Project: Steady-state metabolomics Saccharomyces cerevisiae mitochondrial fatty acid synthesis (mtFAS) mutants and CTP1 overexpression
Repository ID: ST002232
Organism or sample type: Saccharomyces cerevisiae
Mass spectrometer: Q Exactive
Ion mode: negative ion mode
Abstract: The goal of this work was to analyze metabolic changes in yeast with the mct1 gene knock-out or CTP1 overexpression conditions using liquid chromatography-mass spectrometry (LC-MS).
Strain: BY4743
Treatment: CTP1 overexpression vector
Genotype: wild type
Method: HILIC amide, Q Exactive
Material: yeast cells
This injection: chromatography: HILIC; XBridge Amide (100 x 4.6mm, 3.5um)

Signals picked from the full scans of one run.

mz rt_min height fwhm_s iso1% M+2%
146.047 3.50 5.9e6 3 - -
253.084 3.50 5.5e6 1 - -
238.085 3.50 5.3e6 1 - -
214.110 3.50 4.9e6 4 - -
230.068 3.50 4.6e6 5 - -
254.116 3.50 4.0e6 1 - -
296.126 3.50 4.0e6 1 - -
235.074 3.50 4.0e6 2 - -
305.127 3.50 3.9e6 2 - -
208.063 3.50 3.8e6 2 - -
215.105 3.50 3.8e6 4 - -
241.121 3.50 3.8e6 2 - -
253.121 3.50 3.7e6 2 - -
238.074 3.50 3.6e6 2 - -
280.095 3.50 3.6e6 2 - -
293.127 3.50 3.5e6 1 - -
175.099 3.50 3.3e6 2 - -
202.110 3.50 3.3e6 1 - -
252.089 3.50 3.3e6 1 - -
280.132 3.50 3.2e6 1 - -
226.085 3.50 3.1e6 2 - -
236.094 3.50 3.0e6 1 - -
321.122 3.50 3.0e6 2 - -
290.116 3.50 3.0e6 1 - -
106.045 3.53 3.5e6 3 - -
106.038 3.53 3.4e6 2 - -
168.067 3.54 4.0e6 1 - -
150.056 3.54 3.4e6 2 - -
210.079 3.57 1.4e7 2 - -
82.041 3.57 1.1e7 2 - -
96.057 3.57 1.0e7 2 - -
110.036 3.57 8.7e6 3 - -
227.105 3.57 8.2e6 2 - -
162.079 3.57 7.9e6 2 - -
241.085 3.57 7.7e6 2 - -
243.100 3.57 7.5e6 2 - -
135.068 3.57 7.5e6 2 - -
82.030 3.57 7.3e6 4 - -
190.074 3.57 7.1e6 2 - -
199.074 3.57 7.1e6 2 - -
148.063 3.57 6.8e6 2 - -
81.046 3.57 6.6e6 2 - -
134.073 3.57 6.0e6 2 - -
204.089 3.57 5.8e6 2 - -
224.094 3.57 5.7e6 2 - -
178.062 3.57 5.2e6 2 - -
230.105 3.57 5.2e6 2 - -
238.085 3.57 4.9e6 2 - -
240.089 3.57 4.8e6 2 - -
278.116 3.57 4.6e6 2 - -
179.058 3.57 4.3e6 2 - -
232.084 3.57 4.2e6 2 - -
218.068 3.57 4.0e6 2 - -
218.105 3.57 3.9e6 1 - -
249.089 3.57 3.9e6 2 - -
215.069 3.57 3.9e6 2 - -
176.094 3.57 3.7e6 2 - -
215.094 3.57 3.7e6 2 - -
110.073 3.57 3.7e6 1 - -
257.116 3.57 3.6e6 2 - -
151.099 3.57 3.6e6 2 - -
149.084 3.57 3.6e6 1 - -
132.061 3.57 3.5e6 2 - -
276.100 3.57 3.3e6 2 - -
291.111 3.57 3.3e6 2 - -
270.111 3.57 3.2e6 1 - -
253.121 3.57 3.2e6 2 - -
202.110 3.57 3.1e6 2 - -
123.068 3.57 3.0e6 2 - -
173.066 3.57 3.0e6 2 - -
281.116 3.57 3.0e6 2 - -
478.294 3.60 8.1e6 4 - -
150.056 3.60 3.2e6 2 - -
168.067 3.60 4.4e6 1 - -
87.009 3.60 4.2e6 1 - -
82.041 3.61 1.2e7 1 - -
96.057 3.61 8.7e6 2 - -
110.073 3.61 3.5e6 2 - -
134.040 3.61 3.1e6 1 - -
94.041 3.64 3.9e6 1 - -
134.895 3.65 1.3e7 1 - -
168.067 3.65 5.7e6 2 - -
82.041 3.66 1.1e7 6 - -
96.057 3.66 1.0e7 5 - -
107.038 3.66 4.7e6 2 - -
97.041 3.66 3.9e6 2 - -
104.026 3.71 4.7e6 2 - -
106.045 3.71 4.2e6 2 - -
252.100 3.72 9.1e6 2 - -
81.046 3.72 5.9e6 7 - -
203.094 3.72 5.0e6 1 - -
267.100 3.72 4.6e6 2 - -
170.073 3.72 4.6e6 3 - -
151.063 3.72 4.4e6 2 - -
151.052 3.72 3.9e6 2 - -
280.095 3.72 3.4e6 2 - -
229.073 3.72 3.2e6 1 - -
293.127 3.72 3.1e6 1 - -
270.111 3.72 3.1e6 1 - -
276.100 3.72 3.0e6 2 - -
238.074 3.72 3.0e6 1 - -
168.067 3.72 1.0e7 1 - -
192.034 3.72 6.6e6 2 19 -
264.100 3.72 5.0e6 1 - -
181.052 3.72 4.7e6 3 - -
198.042 3.72 3.6e6 2 - -
268.095 3.72 3.2e6 2 - -
150.056 3.74 5.5e6 1 - -
82.041 3.75 9.6e6 1 - -
106.038 3.75 5.4e6 2 - -
107.038 3.75 5.2e6 3 - -
118.005 3.75 4.8e6 11 - -
121.028 3.75 4.3e6 9 - -
276.100 3.78 3.4e6 3 - -
173.058 3.78 3.2e6 2 - -
150.056 3.79 4.1e6 2 - -
151.099 3.80 3.2e6 4 - -
150.056 3.81 5.9e6 1 - -
168.067 3.81 5.8e6 1 - -
82.030 3.82 6.2e6 2 - -
82.030 3.85 4.9e6 2 - -
106.045 3.86 4.1e6 1 - -
189.078 3.88 1.2e7 2 10 -
134.895 3.88 7.9e6 2 - -
201.078 3.88 7.1e6 2 - -
146.047 3.88 6.3e6 2 - -
162.031 3.88 5.6e6 2 - -
224.094 3.88 4.6e6 2 - -
144.021 3.88 4.6e6 2 - -
179.058 3.88 4.4e6 2 - -
149.036 3.88 4.3e6 2 - -
165.042 3.88 4.2e6 2 - -
94.005 3.88 4.0e6 1 - -
107.038 3.88 3.9e6 2 - -
195.068 3.88 3.8e6 2 - -
97.041 3.88 3.5e6 2 - -
201.042 3.88 3.3e6 2 - -
171.031 3.88 3.3e6 2 - -
226.085 3.88 3.1e6 2 - -
269.116 3.88 3.1e6 2 - -
291.111 3.88 3.1e6 2 - -
174.031 3.88 3.1e6 4 - -
168.067 3.88 3.1e6 3 - -
175.026 3.88 3.0e6 4 - -
187.063 3.89 1.4e7 2 10 -
161.047 3.89 1.4e7 2 8 14
184.063 3.89 1.4e7 2 - -
160.052 3.89 1.3e7 2 - -
146.073 3.89 1.3e7 2 - -
202.074 3.89 1.3e7 2 10 15
150.068 3.89 1.2e7 4 - -
133.041 3.89 1.2e7 2 - -
147.032 3.89 1.1e7 2 - -
149.047 3.89 1.1e7 2 - -
214.074 3.89 1.1e7 2 17 -
162.068 3.89 1.1e7 2 - -
119.025 3.89 1.1e7 2 - -
159.031 3.89 1.1e7 2 - -
161.084 3.89 1.1e7 2 - -
211.074 3.89 1.1e7 2 12 -
177.078 3.89 1.1e7 2 11 -
158.047 3.89 1.1e7 2 - -
82.041 3.89 1.1e7 1 - -
196.063 3.89 1.0e7 2 14 -
252.100 3.89 1.0e7 2 - -
185.083 3.89 9.6e6 2 - -
228.089 3.89 9.2e6 2 - -
188.058 3.89 9.1e6 2 - -
158.036 3.89 8.9e6 2 - -
212.094 3.89 8.9e6 2 - -
121.041 3.89 8.8e6 2 - -
150.031 3.89 8.8e6 2 - -
120.021 3.89 8.7e6 4 - -
174.079 3.89 8.6e6 2 - -
200.058 3.89 8.6e6 2 - -
143.037 3.89 8.5e6 2 - -
164.047 3.89 8.4e6 3 - -
162.079 3.89 8.3e6 2 - -
216.089 3.89 8.3e6 2 - -
96.057 3.89 8.2e6 2 - -
110.036 3.89 8.0e6 2 - -
185.047 3.89 7.7e6 2 - -
241.084 3.89 7.6e6 2 - -
182.047 3.89 7.4e6 2 - -
123.020 3.89 7.3e6 2 - -
229.084 3.89 7.3e6 2 - -
205.073 3.89 7.3e6 2 - -
227.105 3.89 7.2e6 2 - -
137.036 3.89 7.2e6 2 - -
191.058 3.89 7.1e6 2 - -
148.063 3.89 7.1e6 2 - -
135.068 3.89 7.1e6 2 - -
170.047 3.89 7.1e6 2 - -
190.074 3.89 7.0e6 2 - -
199.063 3.89 7.0e6 2 - -
204.089 3.89 6.5e6 2 - -
82.030 3.89 6.4e6 2 - -
176.047 3.89 6.2e6 2 - -
160.063 3.89 6.1e6 2 - -
226.074 3.89 6.1e6 2 - -
